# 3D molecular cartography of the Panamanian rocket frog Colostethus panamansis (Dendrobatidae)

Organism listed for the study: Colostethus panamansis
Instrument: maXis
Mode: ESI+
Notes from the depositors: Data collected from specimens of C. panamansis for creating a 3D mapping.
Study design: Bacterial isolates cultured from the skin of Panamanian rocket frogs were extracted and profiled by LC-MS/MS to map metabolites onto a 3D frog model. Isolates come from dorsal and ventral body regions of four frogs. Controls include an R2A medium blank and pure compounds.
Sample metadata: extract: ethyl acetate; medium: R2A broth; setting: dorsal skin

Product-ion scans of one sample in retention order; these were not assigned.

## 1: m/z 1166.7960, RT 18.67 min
Large, above 25% of base peak: m/z 1166.797
Medium, 5-25%: m/z 595.424
Small, below 5%: m/z 496.354 497.362 596.428 597.446 613.443 614.438 726.534 727.539 728.539 795.545 796.573 814.576 908.647 909.663 910.666 911.658 927.674 1013.720 1014.720 1015.706

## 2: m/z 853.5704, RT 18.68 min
Large, above 25% of base peak: m/z 853.567
Medium, 5-25%: m/z 152.072 289.071 434.191 441.272 523.536 549.536 720.508 748.523 766.538
Small, below 5%: m/z 126.072 207.036 220.055 229.175 271.021 386.103 441.302 463.985 551.543 711.557 721.416 836.571

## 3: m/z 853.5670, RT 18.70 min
Large, above 25% of base peak: m/z 853.568
Medium, 5-25%: m/z 129.078 549.541 550.541 551.540
Small, below 5%: m/z 148.073 179.133 220.055 221.157 254.163 255.055 299.283 357.168 428.204 523.517 720.525 721.565 727.565 748.512 766.534 767.545 835.531

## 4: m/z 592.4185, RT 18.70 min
Large, above 25% of base peak: m/z 219.156 256.251 284.245
Medium, 5-25%: m/z 132.114 152.070 173.141 201.138 213.103 257.254 285.253 330.190 332.249 401.284 413.303 419.296 441.273 443.286 496.356 512.321 538.347 538.853 577.418

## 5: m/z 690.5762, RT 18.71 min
Large, above 25% of base peak: m/z 549.537 550.542
Medium, 5-25%: m/z 237.237 239.265 254.107 280.295 311.287 313.305 551.539
Small, below 5%: m/z 97.107 98.124 135.130 282.301 549.436

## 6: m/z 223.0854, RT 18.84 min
Large, above 25% of base peak: m/z 109.085 124.018 133.028 135.056 145.076 153.989 163.086 167.071 197.148 199.136 204.170 207.053 207.125 209.036 210.029 211.038

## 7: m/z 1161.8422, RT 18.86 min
Large, above 25% of base peak: m/z 514.360 532.384 595.425 596.425 613.436 726.532 727.535 795.559 813.571 908.659 909.655 926.667 1013.712
Medium, 5-25%: m/z 496.354 614.439 796.568 814.576 910.656 927.671 1014.704 1144.813 1145.817

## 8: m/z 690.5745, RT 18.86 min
Large, above 25% of base peak: m/z 549.539 550.538
Medium, 5-25%: m/z 135.126 219.231 239.258 311.285 551.551
Small, below 5%: m/z 280.286 313.298

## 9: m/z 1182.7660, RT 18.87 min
Large, above 25% of base peak: m/z 1182.775
Medium, 5-25%: m/z 152.070 238.144 365.068 550.349 566.311 575.543 613.426 685.347 813.590 838.373 927.573 1114.740 1165.750 1166.813 1167.794 1168.811 1176.816
Small, below 5%: m/z 475.448 603.213 713.439 796.560

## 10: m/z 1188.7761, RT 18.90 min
Large, above 25% of base peak: m/z 1188.791
Medium, 5-25%: m/z 383.260 496.354 515.354 595.428 613.437 653.358 726.541 727.523 795.562 908.635 1013.709 1144.749 1160.676 1166.807 1167.779 1183.807 1184.769 1185.737
Small, below 5%: m/z 909.639 1140.333 1185.813

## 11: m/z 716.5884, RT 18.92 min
Large, above 25% of base peak: m/z 575.553 576.561 577.573
Medium, 5-25%: m/z 95.095 121.112 123.129 125.114 265.279 339.318 578.563
Small, below 5%: m/z 109.111 137.146 280.289

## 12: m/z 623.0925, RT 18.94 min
Large, above 25% of base peak: m/z 478.034 540.057 558.070 623.090
Medium, 5-25%: m/z 289.970 290.956 331.984 333.982 351.992 353.989 394.009 414.016 416.011 456.030 458.025 476.040 541.060
Small, below 5%: m/z 269.963 274.959 329.992 373.998 559.068

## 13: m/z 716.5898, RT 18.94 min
Large, above 25% of base peak: m/z 575.557 576.559 577.576
Medium, 5-25%: m/z 123.126 149.146 237.241 265.274 578.579
Small, below 5%: m/z 125.141 135.127 311.291

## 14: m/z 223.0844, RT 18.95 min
Large, above 25% of base peak: m/z 170.053 191.019 207.055 209.032
Medium, 5-25%: m/z 115.959 132.090 135.090 137.026 140.116 152.084 162.146 178.972 179.160 182.944 193.015 210.966 212.034

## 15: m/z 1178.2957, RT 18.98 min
Large, above 25% of base peak: m/z 1166.792 1167.796 1168.810
Medium, 5-25%: m/z 373.760 549.566 595.417 613.421 616.223 627.442 716.580 769.330 827.561 875.625 909.666 926.665 940.658 1015.720 1140.793 1144.823 1158.812 1169.654 1169.798

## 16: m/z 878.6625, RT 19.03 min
Large, above 25% of base peak: m/z 575.560 576.561 577.567
Medium, 5-25%: m/z 121.112 141.078 153.081 178.084 188.102 250.076 258.129 265.137 265.270 304.119 305.112 322.160 406.128 469.067 539.272 549.535 593.364 594.899
Small, below 5%: m/z 237.247

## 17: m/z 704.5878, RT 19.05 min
Large, above 25% of base peak: m/z 563.554
Medium, 5-25%: m/z 109.109 121.110 133.099 153.110 192.162 202.104 240.253 251.265 256.247 257.275 269.120 274.166 282.306 294.305 313.308 393.271 549.538 550.544 564.560 565.539 597.364

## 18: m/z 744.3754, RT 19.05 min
Large, above 25% of base peak: m/z 603.592 604.591 605.597
Medium, 5-25%: m/z 120.091 157.100 217.109 302.140 309.162 329.208 340.311 341.256 355.169 389.182 417.177 441.212 452.238 498.314 564.256 605.635 606.608 729.333 740.581

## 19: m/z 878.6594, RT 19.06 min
Large, above 25% of base peak: m/z 575.558 576.562
Medium, 5-25%: m/z 97.113 99.057 109.114 111.062 111.126 123.133 199.152 220.055 221.075 237.252 242.039 307.065 333.203 339.318 443.195 577.566 578.568 578.597 614.312 621.465

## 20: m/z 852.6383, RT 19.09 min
Large, above 25% of base peak: m/z 549.538 550.543
Medium, 5-25%: m/z 304.106 547.526 551.547 768.601 852.639
Small, below 5%: m/z 196.059 280.129 331.184 339.269 443.350 503.040 549.476

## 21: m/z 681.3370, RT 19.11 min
Large, above 25% of base peak: m/z 681.334
Medium, 5-25%: m/z 591.338 592.343 635.337
Small, below 5%: m/z 109.074 109.110 116.083 123.020 187.096 205.111 209.106 209.138 225.250 251.182 270.258 288.174 289.184 348.183 387.125 635.287 636.333 678.361

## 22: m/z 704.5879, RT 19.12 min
Large, above 25% of base peak: m/z 563.556 564.560
Medium, 5-25%: m/z 103.100 109.111 163.126 163.163 180.101 182.113 186.107 191.115 227.059 233.245 239.260 251.192 292.203 294.312 364.159 549.536 561.525 565.535 565.564 566.536

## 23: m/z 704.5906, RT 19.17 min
Large, above 25% of base peak: m/z 563.560 564.558 565.541
Medium, 5-25%: m/z 103.136 131.046 184.079 219.115 233.016 239.258 253.276 270.267 283.308 300.136 319.258 325.225 358.187 401.217 510.359 549.543 550.538 561.539 566.533

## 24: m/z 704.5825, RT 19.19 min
Large, above 25% of base peak: m/z 563.557 564.559
Medium, 5-25%: m/z 108.101 109.114 147.021 205.042 239.260 240.269 241.131 270.269 282.302 303.182 313.302 325.308 549.547 550.541 561.536 562.542 565.537 566.548 701.504
Small, below 5%: m/z 143.034

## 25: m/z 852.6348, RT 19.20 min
Large, above 25% of base peak: m/z 549.536 550.538
Medium, 5-25%: m/z 154.035 188.110 206.124 220.053 220.080 237.244 239.258 286.107 304.112 523.529 551.559 552.548 795.429
Small, below 5%: m/z 173.052 244.163 245.137 330.363 426.951 547.546 605.898

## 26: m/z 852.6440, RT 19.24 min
Large, above 25% of base peak: m/z 549.538 550.541
Medium, 5-25%: m/z 268.082 304.114 551.554 768.578
Small, below 5%: m/z 220.056 250.063 377.185 552.544 850.416

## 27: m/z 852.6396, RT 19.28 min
Large, above 25% of base peak: m/z 549.542 550.547
Medium, 5-25%: m/z 188.107 206.119 220.058 237.247 304.106 549.483 551.545
Small, below 5%: m/z 110.080 136.080 164.161 221.056 286.103 305.109 311.280 355.313 477.179 512.195 576.548 731.441 756.815

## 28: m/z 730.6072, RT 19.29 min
Large, above 25% of base peak: m/z 589.574 590.577
Medium, 5-25%: m/z 339.316 591.575 592.564

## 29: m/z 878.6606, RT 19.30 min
Large, above 25% of base peak: m/z 575.556 576.558
Medium, 5-25%: m/z 111.128 220.060 250.085 265.130 304.104 326.096 577.570 794.611
Small, below 5%: m/z 135.117 177.178 188.106 265.275 549.549 771.360 861.650

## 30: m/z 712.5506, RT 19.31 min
Large, above 25% of base peak: m/z 575.553
Medium, 5-25%: m/z 120.977 164.022 549.532 550.547 571.516 572.525 669.511 712.544
Small, below 5%: m/z 121.112 123.129 280.282 576.566 709.513

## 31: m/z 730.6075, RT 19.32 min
Large, above 25% of base peak: m/z 589.573
Medium, 5-25%: m/z 265.274 590.576 591.581
Small, below 5%: m/z 149.145 294.306 325.310 339.320 575.561

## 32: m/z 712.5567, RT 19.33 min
Large, above 25% of base peak: m/z 575.557
Medium, 5-25%: m/z 95.094 120.976 164.021 265.278 339.321 549.533 550.540 571.523 712.552
Small, below 5%: m/z 311.287 575.481 576.561 670.516

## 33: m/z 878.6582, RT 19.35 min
Large, above 25% of base peak: m/z 575.555 576.561
Medium, 5-25%: m/z 131.049 162.098 188.109 206.120 265.139 265.279 577.574 794.608
Small, below 5%: m/z 237.134 304.110 326.097 401.251 549.544 578.585

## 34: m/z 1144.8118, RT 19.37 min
Large, above 25% of base peak: m/z 496.348 595.428 596.425 613.439 726.534 727.530 795.559 908.656 909.647
Medium, 5-25%: m/z 284.248 395.290 413.303 414.306 514.364 532.389 614.434 728.523 813.569 815.562 910.657 926.658 1014.710

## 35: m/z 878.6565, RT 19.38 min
Large, above 25% of base peak: m/z 575.557 576.562
Medium, 5-25%: m/z 220.059 237.243 265.282 268.084 290.067 304.109 549.535 577.573 794.610
Small, below 5%: m/z 132.118 188.105 215.153 878.644

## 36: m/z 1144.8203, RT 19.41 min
Large, above 25% of base peak: m/z 413.308 496.352 514.360 595.428 596.428 613.442 614.444 726.535 727.531 795.562 908.652 1013.723
Medium, 5-25%: m/z 284.246 401.283 497.341 532.388 597.407 813.582 814.579 909.647 926.665 1014.714

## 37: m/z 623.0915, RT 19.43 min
Large, above 25% of base peak: m/z 478.036 540.056 558.068 623.092
Medium, 5-25%: m/z 289.970 290.953 329.989 331.983 351.993 353.990 374.002 394.008 414.017 416.013 456.030 458.028 476.039 541.058 559.074
Small, below 5%: m/z 291.967 309.980 412.024

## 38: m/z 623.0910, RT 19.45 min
Large, above 25% of base peak: m/z 478.035 540.057 558.069 623.092
Medium, 5-25%: m/z 331.986 351.993 353.991 394.006 414.015 416.009 456.029 458.028 476.038 541.061
Small, below 5%: m/z 287.973 289.972 291.965 329.987 349.997 374.001 392.010 559.067

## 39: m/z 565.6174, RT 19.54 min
Large, above 25% of base peak: m/z 282.303 310.340
Medium, 5-25%: m/z 109.114 110.080 164.125 165.110 171.188 184.119 231.158 251.137 281.322 283.303 299.335 309.357 311.178 311.337 312.354 327.368 359.187 376.204 431.250 522.253

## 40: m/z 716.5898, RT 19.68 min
Large, above 25% of base peak: m/z 575.557 576.560 577.573
Medium, 5-25%: m/z 109.110 135.130 237.248 265.277 280.287 578.577
Small, below 5%: m/z 121.112 219.231 282.310 311.284

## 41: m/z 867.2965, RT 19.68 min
Large, above 25% of base peak: m/z 554.058
Medium, 5-25%: m/z 103.082 104.093 223.046 271.025 305.280 363.271 383.343 395.354 417.260 427.208 529.191 549.533 555.072 563.551 564.560 587.594 588.199 600.470 681.529 864.676 867.289

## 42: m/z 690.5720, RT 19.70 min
Large, above 25% of base peak: m/z 549.539 550.544
Medium, 5-25%: m/z 280.288 551.547
Small, below 5%: m/z 237.245 239.267 311.284

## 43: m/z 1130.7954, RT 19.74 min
Large, above 25% of base peak: m/z 284.248 413.303 482.337 500.340 581.410 582.410 599.419 712.515 713.523 781.547 894.641 895.639
Medium, 5-25%: m/z 332.245 483.333 498.303 532.380 600.423 782.549 799.556 800.549 999.687 1000.684

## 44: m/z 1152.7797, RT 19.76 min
Large, above 25% of base peak: m/z 1152.779
Small, below 5%: m/z 229.072 284.997 405.170 430.121 433.088 466.218 624.138 734.548 748.764 761.595 780.636 791.113 889.698 890.665 934.776 974.757 1053.772 1145.101 1148.799 1149.814 1150.815

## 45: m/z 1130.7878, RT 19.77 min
Large, above 25% of base peak: m/z 284.247 482.330 500.346 532.383 581.408 582.408 599.422 600.422 712.515 713.519 781.545 799.559 894.642 895.656 999.685
Medium, 5-25%: m/z 413.307 472.367 483.335 571.429 694.532 714.530 1000.677

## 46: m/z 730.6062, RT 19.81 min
Large, above 25% of base peak: m/z 589.581 590.583
Medium, 5-25%: m/z 135.133 247.266 251.257 265.282 294.308 325.301 591.579
Small, below 5%: m/z 109.116 184.090 193.108 339.329

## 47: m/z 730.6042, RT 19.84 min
Large, above 25% of base peak: m/z 589.576 590.577
Medium, 5-25%: m/z 135.127 149.147 265.278 294.309 301.235 591.574
Small, below 5%: m/z 164.024 184.091 239.135 247.264 589.469 727.579

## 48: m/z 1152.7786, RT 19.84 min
Large, above 25% of base peak: m/z 1152.784
Medium, 5-25%: m/z 1150.807
Small, below 5%: m/z 208.143 300.101 335.152 341.060 373.136 381.320 424.117 429.137 532.087 640.468 674.185 713.523 727.543 822.491 952.456 996.431 999.696 1060.585 1069.218 1148.800

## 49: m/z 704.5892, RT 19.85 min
Large, above 25% of base peak: m/z 563.558 564.561
Medium, 5-25%: m/z 294.312 549.542 565.552 566.526
Small, below 5%: m/z 125.148 131.049 137.142 152.080 152.132 173.115 207.193 232.161 239.266 275.084 277.233 355.100 361.210 416.121 581.400 702.481

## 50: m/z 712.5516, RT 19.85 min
Large, above 25% of base peak: m/z 164.024 571.525 575.559
Medium, 5-25%: m/z 107.090 117.100 120.977 123.055 145.031 195.111 198.206 226.023 231.077 307.070 433.270 438.234 549.535 550.536 572.525 575.483 576.560 669.525 712.556

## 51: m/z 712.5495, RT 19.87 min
Large, above 25% of base peak: m/z 164.023 549.544 571.522 575.555
Medium, 5-25%: m/z 109.112 120.977 141.138 163.168 200.138 205.107 219.227 237.243 239.252 249.132 284.330 309.199 339.317 353.193 403.308 550.552 572.537 712.549

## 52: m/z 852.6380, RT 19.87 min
Large, above 25% of base peak: m/z 549.545 550.541
Medium, 5-25%: m/z 140.080 151.090 157.130 188.111 206.126 221.064 233.989 268.088 304.114 328.258 355.115 359.251 387.070 405.198 551.548 603.457 609.843 629.385 768.585 852.629

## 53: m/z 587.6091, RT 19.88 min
Large, above 25% of base peak: m/z 587.607
Medium, 5-25%: m/z 97.073 140.083 159.105 169.110 169.161 179.083 196.879 233.124 241.231 246.095 257.121 263.146 305.272 311.176 324.298 341.224 352.974 385.225 449.404 518.388 556.304

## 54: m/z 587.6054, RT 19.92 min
Large, above 25% of base peak: m/z 587.601
Medium, 5-25%: m/z 97.109 115.858 133.102 139.099 151.156 219.163 256.257 277.092 277.165 287.179 303.226 327.088 340.303 367.189 406.161 418.105 461.330 478.030 531.831 584.346 585.438

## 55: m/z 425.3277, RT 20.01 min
Large, above 25% of base peak: m/z 425.327
Medium, 5-25%: m/z 127.080 135.067 166.106 213.148 231.103 241.179 243.181 247.038 249.129 311.197 315.214 333.150 337.264 364.263 366.265
Small, below 5%: m/z 128.088 191.133 196.087 212.081 219.120 365.231

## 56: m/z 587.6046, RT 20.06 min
Large, above 25% of base peak: m/z 587.599
Medium, 5-25%: m/z 133.001 146.999 165.015 190.954 228.162 231.053 232.999 252.046 264.151 267.028 273.093 277.257 315.077 338.221 370.719 381.156 543.296 545.159 573.624 584.337 585.106

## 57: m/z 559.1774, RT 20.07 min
Large, above 25% of base peak: m/z 105.000 124.096 164.967 195.114 209.215 216.943 225.084 226.981 233.028 245.946 257.141 287.187 313.244 325.043 327.227 357.107 384.036 497.082 501.405 526.412 539.032 556.405

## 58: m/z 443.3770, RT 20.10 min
Large, above 25% of base peak: m/z 443.376
Medium, 5-25%: m/z 131.017 168.119 226.158 276.161 279.163 289.052 312.203 335.190 399.262
Small, below 5%: m/z 142.952 174.952 191.131 195.117 238.036 238.165 247.125 251.055 287.198 305.139 318.232 441.346

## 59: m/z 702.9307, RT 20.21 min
Large, above 25% of base peak: m/z 226.972
Medium, 5-25%: m/z 158.978 362.960
Small, below 5%: m/z 294.968

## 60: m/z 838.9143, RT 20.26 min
Large, above 25% of base peak: m/z 226.973 362.960 430.954
Medium, 5-25%: m/z 158.978 294.969 498.948 566.938
Small, below 5%: m/z 227.978
